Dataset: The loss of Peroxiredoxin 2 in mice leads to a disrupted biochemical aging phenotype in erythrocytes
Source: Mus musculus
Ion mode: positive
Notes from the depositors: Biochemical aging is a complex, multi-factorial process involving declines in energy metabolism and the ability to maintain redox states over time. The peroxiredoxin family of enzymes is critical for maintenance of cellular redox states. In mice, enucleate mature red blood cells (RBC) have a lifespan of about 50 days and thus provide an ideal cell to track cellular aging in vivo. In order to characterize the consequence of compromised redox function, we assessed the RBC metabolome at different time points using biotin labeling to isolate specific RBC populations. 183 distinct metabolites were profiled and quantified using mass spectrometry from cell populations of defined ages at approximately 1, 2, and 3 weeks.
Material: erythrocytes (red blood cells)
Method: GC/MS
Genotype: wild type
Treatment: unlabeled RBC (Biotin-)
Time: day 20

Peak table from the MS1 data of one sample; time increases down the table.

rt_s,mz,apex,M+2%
182,247.3,6.9e4,-
182,249.9,1.1e5,-
183,209.1,9.9e4,-
183,213.7,1.1e5,-
183,200.9,8.3e4,-
184,204.3,1.2e5,-
184,256.1,1.4e5,-
184,195.3,8.6e4,-
185,208.9,8.3e4,-
185,65.4,1.0e5,-
186,282.2,8.2e4,-
186,267.1,6.3e4,-
186,265.2,7.4e4,-
186,172.3,7.4e4,-
187,258.3,9.8e4,-
187,165.9,1.8e5,-
187,114.3,1.6e5,-
187,283.2,6.2e4,-
187,143.2,2.1e5,-
187,160.1,8.6e4,-
187,184.8,8.1e4,-
187,142.2,1.7e5,-
187,159.2,1.6e5,-
187,128.1,1.3e5,-
187,206.1,1.0e5,-
188,244.2,2.6e5,-
188,98.5,1.0e5,-
188,169.8,8.4e4,-
188,137.1,7.7e4,-
189,152.1,1.9e5,-
189,135.2,1.2e5,-
189,52.7,6.8e4,-
190,282.4,7.0e4,-
190,103.3,6.8e4,-
191,52.1,3.0e5,-
191,137.2,3.0e5,-
191,67.0,1.9e5,-
191,139.0,1.5e5,-
191,95.1,1.4e5,-
191,144.3,1.0e5,-
